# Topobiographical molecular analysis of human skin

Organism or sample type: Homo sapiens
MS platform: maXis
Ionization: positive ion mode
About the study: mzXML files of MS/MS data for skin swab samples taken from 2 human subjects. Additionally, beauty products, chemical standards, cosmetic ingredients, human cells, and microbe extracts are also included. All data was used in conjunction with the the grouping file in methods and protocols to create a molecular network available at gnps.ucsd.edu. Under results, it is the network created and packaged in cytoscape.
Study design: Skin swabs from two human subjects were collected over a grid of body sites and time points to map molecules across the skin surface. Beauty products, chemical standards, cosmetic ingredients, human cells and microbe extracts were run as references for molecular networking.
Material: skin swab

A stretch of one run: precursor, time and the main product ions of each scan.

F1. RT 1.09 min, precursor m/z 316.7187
LARGE, over 15%	105.0334	149.0588
SMALL, up to 15%	142.0483	150.0630	151.0658	189.0789	215.1484	250.0611	270.0936

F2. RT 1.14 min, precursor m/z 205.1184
LARGE, over 15%	146.0593	188.0706
SMALL, up to 15%	91.0576	105.0323	107.0903	115.0545	117.0603	118.0656	119.0690	129.0433	130.0627	132.0836	143.0725	144.0776	147.0621	157.0771	159.0932	159.1117	163.9433	169.0869	170.0580	179.0031	184.1360	189.0745

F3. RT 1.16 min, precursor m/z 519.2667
LARGE, over 15%	144.0809	146.0592	188.0708	189.0749	205.0973	206.1006
SMALL, up to 15%	105.0325	118.0648	119.0672	122.9931	132.0798	133.0787	142.0662	145.0827	145.8120	147.0613	155.0603	159.0883	170.0639	171.0548	190.0670	201.1129	207.0991	266.1089	337.1049	337.1429	346.1387	362.1285	363.0068	365.1276	439.6920	480.4590	481.1130	503.1021	507.4964	516.9219

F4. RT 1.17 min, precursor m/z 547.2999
LARGE, over 15%	146.0599	188.0716	205.0962	337.1057
SMALL, up to 15%	105.0284	115.0491	118.0660	130.0648	143.0749	144.0798	145.0663	145.0837	145.8672	159.0910	170.0565	170.1018	189.0763	190.0709	202.8167	206.0998	225.1150	231.1698	266.0245	307.0744	332.0841	338.1058	349.0782	365.1373	400.1232	424.0991	448.1452	488.2695	508.4991	517.1118	526.9890

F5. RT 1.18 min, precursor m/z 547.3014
LARGE, over 15%	146.0601	188.0706	205.0979
SMALL, up to 15%	103.0795	117.0717	118.0640	132.0823	144.0800	145.0879	147.0638	159.0885	170.0592	189.0705	206.0995	333.0303	337.1057	338.1097	365.1358

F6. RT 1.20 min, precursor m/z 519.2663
LARGE, over 15%	146.0600	188.0705	205.0966	206.1009
SMALL, up to 15%	118.0648	130.0626	144.0814	147.0638	159.0902	170.0598	189.0716	337.1071	443.0503

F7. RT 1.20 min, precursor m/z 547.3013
LARGE, over 15%	146.0594	188.0708	205.0978
SMALL, up to 15%	105.0366	118.0634	119.0681	130.0630	132.0801	142.0665	144.0409	144.0800	147.0640	159.0930	160.0972	170.0558	189.0732	206.0981	337.1049	365.1399

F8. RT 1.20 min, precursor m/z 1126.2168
LARGE, over 15%	146.0611	188.0704	189.0736	205.0977	206.1035	922.0069
SMALL, up to 15%	107.8611	115.0534	117.0689	118.0713	130.0671	147.0592	159.0954	249.0560	272.0444	340.0440	475.4519	527.9647	545.0305	548.4800	570.9863	595.1134	624.1923	629.3789	657.9774	677.9686	679.0012	750.1643	789.9657	790.9792	791.0184	834.4194	884.4285	923.0037	923.9844	958.4649

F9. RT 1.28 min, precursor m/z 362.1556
LARGE, over 15%	105.0341	163.0753	343.1524
SMALL, up to 15%	106.0377	147.0461	160.9907	163.0380	164.0791	165.0829	167.0710	205.0989	223.0821	237.0305	239.1477	268.0582	286.1083	295.1994	315.0902	342.1999	344.1571	345.1516	347.1638	348.8365	353.9648	360.1070

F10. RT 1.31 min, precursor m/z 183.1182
LARGE, over 15%	91.0525	95.0470	95.0859	97.9714	99.0463	112.0135	113.9634	117.9763	121.0637	123.0483	125.0601	131.0453	131.0885	133.0293	140.0404	140.9509	141.9591	142.9596	147.0535	149.0638	152.0473	155.0677	156.0323	159.9739	165.0873	167.0147	167.0995	173.0786	174.9850	181.0790

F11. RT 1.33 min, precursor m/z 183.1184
LARGE, over 15%	95.9720	97.9679	97.9906	100.9330	107.0142	109.0247	111.0749	113.9631	123.0448	123.0836	125.0656	125.0968	127.9795	137.1064	138.0298	138.0499	140.0483	141.9568	142.9596	152.9483	156.0696	157.8180	159.9669	161.0514	162.0065	164.1061	165.0582	165.0861	167.0867	170.0566	171.0834	173.0812	175.9730	181.0385	181.0847	181.1134

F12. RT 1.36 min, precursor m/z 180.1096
LARGE, over 15%	91.0278	97.9709	118.0490	125.0948	126.0972	127.0075	141.9585	143.1067	144.0624	147.0390	147.0824	155.0354	156.0472	159.9698	162.0774	162.8630	163.1321	165.0524	165.0932	168.0894	171.0840	172.0900	173.0493	178.0537

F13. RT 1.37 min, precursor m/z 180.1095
LARGE, over 15%	98.9315	102.0445	109.0409	113.9619	123.0416	127.0097	141.9607	143.0665	143.1068	147.0464	159.9682	162.0267	162.0882	163.0761	163.1320	164.2054	165.0893	171.0861	171.1275	172.0912
SMALL, up to 15%	141.0204	160.1129

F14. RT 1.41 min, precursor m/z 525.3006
LARGE, over 15%	365.1371	366.1405	367.1369
SMALL, up to 15%	110.0735	136.0747	164.0857	198.0122	199.0648	204.9771	209.0419	223.0481	244.0206	325.2287	334.0979	337.1051	346.1349	347.1389	349.1319	359.1382	361.0850	361.2739	372.0667	385.1106	387.0678	412.0260	427.1693	428.1827	434.1937	469.0531	514.2404

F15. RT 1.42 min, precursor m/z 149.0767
LARGE, over 15%	105.0338	118.0487	127.0523	132.0044
SMALL, up to 15%	91.0297	97.9886	100.0444	106.0372	107.0862	108.0884	113.9641	116.0257	123.9852	126.9716	130.0549	139.0290	143.1023

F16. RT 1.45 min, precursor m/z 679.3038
LARGE, over 15%	337.1042	365.1346	366.1364
SMALL, up to 15%	182.0886	198.0878	237.0338	242.9937	334.1415	338.1066	338.2024	339.0548	344.1589	367.1355	371.9900	485.0808	488.5243	550.0922	552.6178	552.8328	574.4167

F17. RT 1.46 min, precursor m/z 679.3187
LARGE, over 15%	337.1053	365.1352	366.1404
SMALL, up to 15%	105.0367	126.0973	143.1143	165.0320	185.8044	271.0322	305.2031	312.9802	337.1677	338.1066	339.1100	362.9957	365.1998	367.1354	383.9452	392.1068	419.1475	430.0158	437.1488	438.8506	450.0583	496.1344	538.0216	586.0882	592.6137

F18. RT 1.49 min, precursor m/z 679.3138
LARGE, over 15%	337.1065	365.1364	366.1385
SMALL, up to 15%	338.1070	339.1160	367.1458

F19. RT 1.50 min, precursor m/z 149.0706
LARGE, over 15%	105.0338	106.0360	118.0438
SMALL, up to 15%	95.0878	108.0491	111.9693	123.0858	124.9945	130.0526	138.0275	139.0548	143.1071	147.0790	147.1186

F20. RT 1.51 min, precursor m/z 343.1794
LARGE, over 15%	105.0338	163.0755	164.0795	183.0988
SMALL, up to 15%	106.0374	127.0725	154.9366	165.0217	165.0805	181.0866	184.1001	184.1198	196.0671	197.0511	229.1211	249.0686	249.1847	255.0659	265.0074	287.1392	303.0983	308.1205	313.0680	321.7424	323.0775	335.1928	341.3579

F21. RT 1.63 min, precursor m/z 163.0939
LARGE, over 15%	79.9614	97.1011	105.0330	106.0355	118.0455	124.9412	125.9901	129.0863	130.0413	133.0260	139.9778	141.0490	141.9721	143.0928	143.9622	150.0340	160.9834	161.0994

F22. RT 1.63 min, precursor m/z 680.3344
LARGE, over 15%	337.1064	365.1350	366.1393
SMALL, up to 15%	130.1093	221.0943	231.0512	244.1047	336.1873	338.0490	338.1095	338.1843	457.1169	521.7885	677.2930

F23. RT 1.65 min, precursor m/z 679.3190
LARGE, over 15%	337.1067	338.1111	365.1344	366.1394
SMALL, up to 15%	165.0753	167.0969	217.0739	221.0941	243.0972	297.1739	332.9687	339.1094	340.9171	341.1925	345.9168	348.1613	367.1443	421.1359	436.0724	469.1909	472.0289	473.1007	497.0777	501.7340	528.1564	550.1528	572.0318	577.9864

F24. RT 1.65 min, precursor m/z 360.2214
LARGE, over 15%	105.0326	163.0751
SMALL, up to 15%	95.0471	106.0374	125.0256	127.0769	155.0680	163.0432	164.0788	181.0598	191.8308	199.0534	218.0685	228.0119	230.1001	240.0553	271.1138	282.0945	300.1494	313.0151	315.1363	324.1003	325.1068	328.6583	341.1538	343.1011	358.1969

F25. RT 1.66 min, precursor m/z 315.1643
LARGE, over 15%	105.0344	149.0589
SMALL, up to 15%	97.1030	106.0374	118.9999	124.9678	150.0631	151.0621	169.0843	174.8775	197.0091	221.1076	260.0561	265.0170	273.1768	313.0398	313.2614

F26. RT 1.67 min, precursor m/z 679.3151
LARGE, over 15%	337.1051	338.1061	365.1352	366.1389
SMALL, up to 15%	105.0305	136.0748	164.0883	214.0358	215.0201	294.8719	332.1096	345.1593	365.7204	367.1431	368.1540	404.8340	459.0699	467.7796	507.1372	542.1335	544.0146	676.2997	677.2721

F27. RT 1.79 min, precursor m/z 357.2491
LARGE, over 15%	105.0336	163.0750
SMALL, up to 15%	109.0642	155.0826	164.0806	171.1087	183.0288	195.0564	197.1320	203.0631	204.1497	214.0852	219.0473	224.0722	260.1491	268.1688	269.1667	269.9693	272.8681	276.0465	315.1751	341.2072	343.1859	345.6728	355.2856

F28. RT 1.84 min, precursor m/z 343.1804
LARGE, over 15%	105.0329	163.0748
SMALL, up to 15%	106.0357	125.0924	129.0999	149.0566	164.0769	181.0894	183.1033	227.0733	241.0545	249.1000	256.0576	301.0549	327.1500

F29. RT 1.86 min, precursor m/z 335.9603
LARGE, over 15%	111.0897	114.0831	120.0782	129.1032	149.0617	151.0635	181.1109	183.0505	204.1328	205.0827	215.1077	220.1022	228.0331	228.1382	242.1332	245.1372	256.2709	270.1392	279.0710	280.8107	317.1410	317.8358	318.6866	324.1687	326.9201	331.6726	331.9233	334.1617

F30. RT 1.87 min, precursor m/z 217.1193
LARGE, over 15%	144.0810
SMALL, up to 15%	95.0453	97.0992	103.0534	104.0543	105.0335	106.0397	111.0813	118.0628	123.0815	127.0547	136.9693	143.0728	145.0815	146.0987	153.0912	154.0619	154.0915	155.0596	158.1156	167.1126	171.0906	176.9346	181.0832	183.0586	183.1073	189.0791	194.0487	196.0673	197.0262	197.0485	199.0788	200.0703	211.9961	215.1369

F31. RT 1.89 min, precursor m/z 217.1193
LARGE, over 15%	144.0811
SMALL, up to 15%	91.0564	104.0569	105.0337	115.0514	118.0650	121.0803	130.0664	131.0682	143.0714	145.0823	146.0867	150.0511	155.0642	160.0540	167.1121	171.0895	173.1037	183.1001	191.1295	192.0652	215.0275	215.0957

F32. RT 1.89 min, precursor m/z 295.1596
LARGE, over 15%	103.0543	120.0802	136.0752	166.0871	232.0934	278.1047
SMALL, up to 15%	91.0564	95.0879	105.0021	107.0472	117.0669	121.0812	123.0442	130.0479	132.1082	143.0359	148.0607	149.0560	159.8453	167.0927	186.0908	191.0333	206.1004	207.1321	210.0783	217.1157	235.0791	237.0372	243.0995	249.1284	249.1525	257.0419	257.2448	261.9193	279.1002

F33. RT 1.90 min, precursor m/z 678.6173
LARGE, over 15%	337.1047	338.1079	365.1354	366.1385
SMALL, up to 15%	164.0936	339.1102

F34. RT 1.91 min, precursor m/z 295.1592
LARGE, over 15%	103.0547	120.0815	166.0863	278.1020
SMALL, up to 15%	105.0408	105.0592	106.0355	115.0557	119.0695	121.0837	136.0726	149.0627	150.0731	158.0956	167.0888	179.0007	179.0220	186.0918	187.0887	193.1911	204.0903	211.0795	215.0246	217.0483	221.0827	225.0498	227.8711	229.9798	232.0936	233.0959	239.2401	241.0764	253.0855	257.2440	275.2589	279.1082

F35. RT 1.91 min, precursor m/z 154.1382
LARGE, over 15%	97.0679	98.0587	99.0448	106.0355	109.0646	109.1017	121.0038	122.0276	127.0300	131.9734	136.0749	139.0105	140.0367

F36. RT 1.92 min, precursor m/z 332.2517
LARGE, over 15%	105.0334	149.0598
SMALL, up to 15%	95.0899	110.0695	120.0826	137.0973	150.0631	155.0588	160.9936	163.0130	173.1181	199.1826	201.0766	225.0796	227.1801	228.1924	233.1900	236.0129	239.9910	255.0442	292.8920	326.1621

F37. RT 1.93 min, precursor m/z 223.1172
LARGE, over 15%	105.0316	107.0863	109.0601	126.9942	136.0285	137.0251	141.9573	142.0294	144.0219	150.9316	154.0446	164.1088	174.0925	177.0115	177.9674	184.1038	204.0590	205.0858	207.0949	207.1346	215.0626	221.0770	221.1506

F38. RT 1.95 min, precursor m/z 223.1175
LARGE, over 15%	99.0781	107.0492	111.0792	112.0957	123.0764	145.0641	147.0102	147.0787	149.1003	150.0949	158.0655	161.1070	162.0548	165.1368	168.1074	186.1054	197.1321	200.1162	205.0287	205.0865	205.1197	206.0547	207.1069	207.1377	214.1290	221.0811

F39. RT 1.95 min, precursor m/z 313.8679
LARGE, over 15%	105.0329	149.0598
SMALL, up to 15%	106.0350	110.0711	113.1062	129.1027	138.0720	150.0638	167.0765	175.0828	188.9833	189.0626	199.1792	211.0956	216.1205	227.1738	238.1035	243.0869	244.0581	245.1371	251.0903	264.1538	271.0257	281.1239	283.0540	283.1075	285.0343	292.0826	294.8191	303.1746	306.1747

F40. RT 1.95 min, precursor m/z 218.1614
LARGE, over 15%	137.0971	165.0900	183.1012
SMALL, up to 15%	100.0462	105.0326	106.0477	123.0781	127.0735	130.9908	141.0520	141.0909	143.0715	144.0816	153.9928	155.1066	159.0695	160.9910	167.1049	179.0086	181.0386	184.1011	186.9934	199.0573	200.0917	201.1131	209.0938	215.0173
